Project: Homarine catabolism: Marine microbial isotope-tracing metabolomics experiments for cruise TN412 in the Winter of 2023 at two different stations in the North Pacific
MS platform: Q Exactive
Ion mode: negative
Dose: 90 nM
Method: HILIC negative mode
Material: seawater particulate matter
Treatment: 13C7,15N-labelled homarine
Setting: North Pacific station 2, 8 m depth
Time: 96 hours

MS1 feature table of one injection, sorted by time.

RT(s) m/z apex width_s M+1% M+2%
1418 94.992 2.5e5 56 - -
1418 96.969 1.3e5 60 - -
1418 150.959 7.9e4 82 - -
1418 145.040 4.5e4 10 - -
1419 61.998 9.4e4 24 - -
1419 174.041 5.6e4 19 - -
1419 146.024 4.4e4 13 - -
1419 248.966 4.2e4 15 - -
1421 80.964 3.9e5 38 - -
1422 123.030 1.0e5 64 - -
1422 93.019 5.0e4 20 - -
1422 169.051 4.3e4 49 - -
1423 223.083 4.9e4 8 - -
1424 206.057 6.3e4 15 - -
1425 61.017 4.1e5 7 - -
1425 61.017 2.3e5 6 - -
1426 122.043 6.1e4 26 - -
1426 180.958 5.3e4 12 - -
1426 164.065 5.1e4 55 - -
1426 203.093 4.6e4 8 - -
1427 137.071 4.2e4 25 - -
1428 122.966 4.6e4 7 - -
1428 176.065 4.4e4 23 - -
1429 90.009 4.7e5 41 - -
1429 146.035 3.1e5 46 - -
1429 116.024 2.8e5 57 - -
1429 151.050 2.2e5 51 - -
1429 117.020 1.4e5 21 - -
1429 217.073 8.1e4 38 - -
1429 174.030 6.4e4 13 - -
1429 244.084 5.3e4 9 - -
1429 103.029 5.3e4 18 - -
1429 146.054 5.1e4 24 - -
1429 179.046 4.7e4 7 - -
1429 112.027 4.7e4 47 - -
1429 226.073 4.6e4 54 - -
1430 137.046 1.7e5 58 - -
1430 192.077 8.0e4 24 - -
1430 124.039 7.8e4 32 - -
1430 233.068 5.5e4 5 - -
1430 118.004 5.1e4 83 - -
1430 129.055 5.0e4 25 - -
1430 126.066 4.9e4 44 - -
1431 230.104 5.6e4 9 - -
1432 109.023 4.5e4 19 - -
1433 80.964 4.6e5 32 - -
1433 61.004 5.4e4 7 - -
1433 64.018 5.2e4 13 - -
1433 188.954 4.7e4 15 - -
1434 106.016 7.8e4 32 - -
1434 174.041 6.4e4 27 - -
1436 75.993 4.8e5 66 - -
1436 85.028 1.3e5 49 - -
1436 115.050 1.2e5 30 - -
1436 223.083 4.6e4 20 - -
1436 146.046 4.3e4 8 - -
1437 124.051 4.5e5 6 - -
1437 244.084 5.1e4 28 - -
1437 103.029 4.5e4 32 - -
1438 207.088 6.8e4 40 - -
1438 112.022 5.1e4 23 - -
1439 110.035 4.4e5 5 - -
1439 124.058 4.7e4 7 - -
1439 180.957 4.6e4 7 - -
1440 94.963 7.5e4 58 - -
1440 61.017 2.8e5 6 - -
1440 80.024 6.1e4 38 - -
1440 219.052 5.5e4 24 - -
1440 117.091 4.8e4 7 - -
1441 61.036 6.5e4 36 - -
1441 78.958 5.4e4 25 - -
1441 93.020 5.4e4 17 - -
1441 207.953 5.1e4 95 - -
1441 206.057 4.8e4 22 - -
1442 70.029 5.0e4 18 - -
1443 109.014 5.1e4 12 - -
1443 165.049 4.5e4 4 - -
1444 94.992 2.5e5 64 - -
1444 132.019 1.2e5 70 - -
1444 246.100 5.8e4 9 - -
1444 169.051 4.8e4 8 - -
1444 178.025 4.8e4 5 - -
1445 140.046 4.9e5 72 - -
1445 72.992 4.4e5 42 - -
1445 120.056 4.3e5 38 - -
1445 123.019 4.2e5 64 - -
1445 111.055 3.9e5 93 - -
1445 84.019 3.1e5 41 - -
1445 127.050 3.1e5 68 - -
1445 89.023 9.4e4 69 - -
1445 163.051 8.1e4 33 - -
1445 87.027 6.9e4 19 - -
1445 230.068 6.7e4 43 - -
1445 124.003 6.6e4 8 - -
1445 184.072 5.6e4 56 - -
1445 197.068 5.6e4 40 - -
1445 89.980 4.9e4 37 - -
1445 145.040 4.9e4 15 - -
1445 174.030 4.6e4 15 - -
1446 180.041 1.4e5 27 - -
1446 61.988 9.4e4 26 - -
1446 61.998 8.9e4 16 - -
1446 90.019 7.7e4 17 - -
1446 80.013 7.4e4 18 - -
1446 100.998 6.7e4 15 - -
1446 83.993 6.5e4 61 - -
1446 164.939 5.7e4 58 - -
1446 153.049 5.3e4 20 - -
1446 235.083 4.9e4 25 - -
1446 204.052 4.4e4 14 - -
1447 190.918 6.4e4 20 - -
1448 159.030 9.7e4 45 - -
1448 157.061 6.2e4 18 - -
1451 121.029 1.4e5 69 - -
1451 205.159 4.6e4 35 - -
1451 78.918 8.6e4 35 - -
1452 63.999 7.4e4 14 - -
1452 68.024 4.9e4 10 - -
1452 77.013 4.6e4 24 - -
1453 116.024 2.1e5 21 - -
1453 106.016 6.5e4 11 - -
1453 109.023 6.2e4 20 - -
1453 104.034 5.0e4 27 - -
1454 85.003 4.7e5 36 - -
1454 102.019 1.7e5 57 - -
1455 211.912 4.4e4 7 - -
1456 223.083 6.5e4 8 - -
1456 171.040 5.5e4 38 - -
1456 162.078 4.9e4 14 - -
1456 147.019 4.6e4 11 - -
1456 80.024 4.6e4 17 - -
1457 114.030 5.1e4 45 - -
1457 208.950 4.9e4 9 - -
1459 105.045 4.8e5 4 - -
1460 61.027 8.1e4 109 - -
1460 272.924 6.4e4 19 - -
1461 103.039 4.7e4 22 - -
1461 169.025 4.5e4 17 - -
1462 64.018 4.3e4 21 - -
1464 72.992 3.6e5 9 - -
1464 214.081 1.4e5 21 - -
1464 106.016 6.7e4 20 - -
1464 128.009 4.9e4 8 - -
1464 78.991 4.7e4 30 - -
1465 105.045 4.6e5 7 - -
1465 80.964 4.4e5 6 - -
1466 61.017 3.5e5 6 - -
1466 143.035 5.0e4 23 - -
1466 122.071 4.7e4 15 - -
1468 110.035 4.5e5 5 - -
1468 100.984 2.4e5 12 - -
1468 124.039 8.6e4 8 - -
1468 118.014 5.3e4 13 - -
1469 63.961 9.2e4 37 - -
1469 80.000 6.1e4 83 - -
1469 77.990 5.7e4 21 - -
1470 214.933 4.9e4 26 - -
1471 61.027 5.7e4 13 - -
1473 61.017 1.9e5 12 - -
1473 68.024 5.5e4 17 - -
1473 89.980 4.6e4 11 - -
1474 140.034 7.0e4 64 - -
1474 211.912 4.7e4 5 - -
1475 85.003 4.4e5 23 - -
1475 114.019 4.1e5 57 - -
1475 159.040 5.5e4 41 - -
1476 80.964 4.3e5 11 - -
1476 100.003 3.0e5 59 - -
1476 137.046 1.4e5 4 - -
1476 64.005 5.2e4 11 - -
1476 184.072 5.2e4 4 - -
1477 103.003 6.4e4 18 - -
1477 146.054 5.9e4 8 - -
1477 107.011 4.7e4 12 - -
1477 346.877 4.3e4 6 - -
1478 198.078 4.9e4 6 - -
1479 184.007 1.0e5 78 - -
1479 90.018 7.4e4 15 - -
1479 104.034 5.9e4 12 - -
1479 151.014 5.4e4 23 - -
1480 238.949 8.7e4 13 - -
1480 124.003 5.5e4 33 - -
1480 280.906 5.3e4 18 - -
1481 81.008 6.8e4 10 - -
1481 120.027 5.1e4 11 - -
1481 431.856 4.6e4 5 - -
1482 194.057 1.4e5 30 - -
1482 94.040 1.0e5 71 - -
1482 129.091 9.9e4 35 - -
1482 247.912 9.7e4 7 - -
1482 223.083 7.0e4 17 - -
1482 304.921 6.0e4 18 - -
1482 353.877 4.8e4 7 - -
1483 140.977 3.6e5 5 - -
1483 112.039 2.1e5 73 - -
1483 114.985 1.0e5 15 - -
1483 292.906 7.0e4 7 - -
1483 204.089 6.6e4 17 - -
1483 220.084 6.6e4 8 - -
1483 398.870 5.2e4 5 - -
1483 145.040 4.2e4 7 - -
1484 205.073 1.8e5 29 - -
1484 149.054 1.1e5 21 - -
1484 154.025 1.0e5 27 - -
1484 181.072 9.1e4 16 - -
1484 126.066 7.0e4 22 - -
1484 200.057 6.9e4 96 - -
1484 118.004 6.4e4 9 - -
1484 230.068 5.9e4 6 - -
1484 183.041 5.4e4 9 - -
1484 132.029 5.1e4 16 - -
1484 174.030 4.9e4 29 - -
1484 161.035 4.8e4 5 - -
1484 161.082 4.3e4 11 - -
1485 142.962 1.5e5 13 - -
1485 170.056 1.5e5 21 - -
1485 121.003 8.0e4 17 - -
1485 96.044 7.9e4 11 - -
1485 119.035 7.8e4 16 - -
1485 138.038 6.4e4 20 - -
1485 158.046 5.7e4 15 - -
1485 144.019 5.5e4 36 - -
1485 151.025 4.9e4 6 - -
1485 114.030 4.8e4 19 - -
1486 111.055 4.0e5 6 - -
1486 141.066 9.1e4 11 - -
1486 115.029 8.9e4 17 - -
1486 192.041 8.1e4 22 - -
1486 99.027 7.7e4 25 - -
1486 80.013 7.6e4 17 - -
1486 99.008 7.6e4 29 - -
1486 169.025 6.9e4 18 - -
1486 171.040 6.8e4 23 - -
1486 93.020 6.8e4 11 - -
1486 179.046 5.9e4 15 - -
1486 244.084 5.4e4 17 - -
1486 112.022 5.3e4 5 - -
1486 259.920 4.6e4 12 - -
1487 135.019 2.7e5 26 - -
1487 177.041 1.9e5 14 - -
1487 117.020 1.4e5 10 - -
1487 61.988 1.0e5 5 - -
1487 176.057 9.7e4 12 - -
1487 106.016 9.5e4 7 - -
1487 92.013 9.4e4 29 - -
1487 207.052 8.8e4 16 - -
1487 142.061 8.5e4 14 - -
1487 135.067 8.2e4 7 - -
1487 144.029 7.6e4 29 - -
1487 166.025 7.5e4 22 - -
1487 109.014 7.4e4 5 - -
1487 128.046 6.7e4 23 - -
1487 153.041 6.4e4 14 - -
1487 131.045 4.9e4 13 - -
1488 181.958 2.1e5 16 - -
1488 115.050 1.2e5 34 - -
1488 80.916 1.1e5 49 - -
1488 180.077 1.1e5 24 - -
1488 112.014 8.8e4 15 - -
1488 169.061 8.5e4 16 - -
1488 88.039 7.5e4 19 - -
1488 451.852 7.4e4 9 - -
1488 206.057 7.0e4 17 - -
1488 108.039 6.4e4 10 - -
1488 82.016 6.2e4 5 - -
1489 196.935 1.2e5 12 - -
1489 221.068 1.0e5 12 - -
1489 165.077 7.6e4 15 - -
1489 93.028 7.2e4 19 - -
1490 210.059 1.5e5 14 - -
1490 284.906 1.0e5 6 - -
1490 85.028 8.2e4 4 - -
1490 199.062 7.2e4 20 - -
1490 143.035 7.2e4 9 - -
1491 144.056 1.6e5 8 - -
1491 94.040 1.3e5 5 - -
1491 138.019 1.2e5 25 - -
1491 90.019 9.6e4 9 - -
1491 196.072 9.5e4 11 - -
1491 354.892 8.3e4 6 - -
1492 87.019 1.7e5 77 - -
1492 203.057 1.5e5 16 - -
1492 108.027 1.1e5 15 - -
1492 189.041 1.1e5 15 - -
1492 83.000 1.0e5 13 - -
1493 313.903 1.1e5 8 - -
1493 219.088 1.1e5 12 - -
1494 410.867 2.2e5 7 - -
1494 602.800 1.6e5 5 - -
1494 674.778 1.5e5 7 - -
1494 112.051 1.3e5 30 - -
1494 419.867 1.1e5 12 - -
1494 226.892 1.0e5 13 - -
1495 417.856 4.2e5 5 - -
1495 443.853 1.6e5 5 - -
1495 185.971 1.1e5 8 - -
1496 516.333 1.9e5 5 - -
1496 136.014 1.6e5 16 - -
